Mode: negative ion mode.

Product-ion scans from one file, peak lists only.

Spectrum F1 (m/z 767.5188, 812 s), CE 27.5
61.988 [100], 63.993 [2], 78.959 [11], 96.970 [2], 101.025 [4], 122.986 [2], 152.996 [13], 255.233 [26], 256.237 [3], 391.227 [2], 409.238 [2]

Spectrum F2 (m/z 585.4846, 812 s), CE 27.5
61.988 [100], 78.959 [7], 152.996 [8], 255.233 [12]

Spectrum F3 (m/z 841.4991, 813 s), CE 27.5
61.988 [100], 78.959 [3], 98.337 [2], 255.233 [5]

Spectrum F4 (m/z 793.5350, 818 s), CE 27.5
61.988 [100], 255.233 [3]

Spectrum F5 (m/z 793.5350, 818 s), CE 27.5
61.988 [100], 78.959 [3], 87.009 [3], 255.233 [4]

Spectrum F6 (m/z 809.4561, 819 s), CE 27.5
61.988 [100], 78.959 [5], 152.996 [3], 255.233 [7]

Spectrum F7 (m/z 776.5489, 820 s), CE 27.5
61.988 [100], 68.941 [2], 72.993 [3], 78.959 [6], 152.996 [4], 253.217 [9], 255.233 [13], 281.249 [11], 282.252 [4], 283.265 [2]

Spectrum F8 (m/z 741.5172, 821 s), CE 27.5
61.988 [100], 78.959 [33], 122.986 [11], 152.996 [26], 255.233 [64], 256.237 [25], 257.239 [9], 303.233 [13], 304.236 [22], 305.239 [13]

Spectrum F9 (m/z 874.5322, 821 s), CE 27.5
61.988 [100], 255.234 [2]

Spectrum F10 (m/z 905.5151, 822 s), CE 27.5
78.959 [84], 98.336 [79], 255.233 [100]

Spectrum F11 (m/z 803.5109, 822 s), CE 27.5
61.988 [100], 78.959 [7], 152.996 [5], 255.232 [11]

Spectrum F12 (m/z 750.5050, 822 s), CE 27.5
61.988 [100], 72.993 [7], 78.959 [17], 122.985 [6], 152.996 [13], 227.201 [5], 255.233 [57], 303.233 [22]

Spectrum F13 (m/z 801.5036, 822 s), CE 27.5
59.014 [7], 61.988 [90], 78.959 [12], 83.991 [7], 97.990 [8], 140.011 [7], 164.190 [8], 196.038 [8], 218.156 [8], 255.233 [100], 259.243 [9], 279.233 [13], 303.233 [96], 378.783 [9], 426.422 [9], 452.279 [8], 481.129 [11], 624.413 [8]

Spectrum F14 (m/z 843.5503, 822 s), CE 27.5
61.988 [100]

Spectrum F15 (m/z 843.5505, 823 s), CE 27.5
61.988 [100]

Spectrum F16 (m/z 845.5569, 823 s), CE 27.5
61.988 [100], 63.993 [4], 68.779 [2]

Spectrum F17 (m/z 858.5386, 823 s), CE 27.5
61.988 [100], 75.009 [4], 78.959 [3], 152.996 [3], 255.232 [9]

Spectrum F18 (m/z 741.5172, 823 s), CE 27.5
61.988 [100], 78.959 [37], 122.985 [14], 152.996 [24], 255.233 [71], 256.236 [28], 257.239 [13], 303.233 [14], 304.236 [23], 305.239 [14]

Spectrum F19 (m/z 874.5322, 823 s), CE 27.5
61.988 [100]

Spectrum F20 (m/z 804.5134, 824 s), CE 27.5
61.988 [100], 72.993 [35], 78.959 [30], 152.996 [18], 255.233 [42]

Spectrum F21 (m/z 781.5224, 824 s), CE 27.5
61.988 [100], 78.959 [25], 152.996 [12], 255.233 [48], 256.237 [18], 303.233 [24], 304.236 [15]

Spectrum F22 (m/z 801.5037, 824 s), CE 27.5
61.988 [88], 67.078 [3], 78.959 [9], 122.872 [6], 140.012 [15], 140.024 [5], 181.212 [6], 255.233 [98], 256.237 [5], 259.243 [17], 279.234 [12], 280.236 [4], 303.233 [100], 307.264 [6], 316.345 [6], 324.211 [3], 354.047 [7], 508.474 [6]

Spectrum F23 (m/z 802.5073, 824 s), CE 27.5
61.988 [100], 78.959 [7], 255.233 [18], 256.236 [8], 303.233 [10], 304.236 [9]

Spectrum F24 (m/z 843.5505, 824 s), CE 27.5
61.988 [100], 255.233 [3]

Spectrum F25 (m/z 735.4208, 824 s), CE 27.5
61.988 [100], 78.959 [26], 96.970 [5], 122.985 [3], 152.996 [25], 255.208 [3], 255.233 [37], 256.236 [27], 279.233 [11], 280.236 [6], 391.225 [5], 392.229 [5]

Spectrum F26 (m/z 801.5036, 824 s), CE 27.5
61.988 [80], 78.959 [8], 122.000 [6], 124.040 [6], 125.001 [2], 140.012 [3], 176.100 [6], 255.233 [90], 256.236 [3], 259.242 [12], 279.233 [9], 280.237 [4], 303.233 [100], 307.266 [3], 462.458 [6], 638.479 [7]

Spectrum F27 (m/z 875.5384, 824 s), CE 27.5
61.988 [100]

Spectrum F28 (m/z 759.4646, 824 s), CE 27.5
61.988 [100], 78.959 [36], 152.996 [35], 255.233 [61], 256.236 [30], 391.224 [7], 392.230 [6]

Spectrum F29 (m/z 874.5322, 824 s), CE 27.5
61.988 [100]

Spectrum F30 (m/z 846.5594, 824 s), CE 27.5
61.988 [100], 63.993 [10], 78.959 [2], 87.009 [5], 255.234 [3]
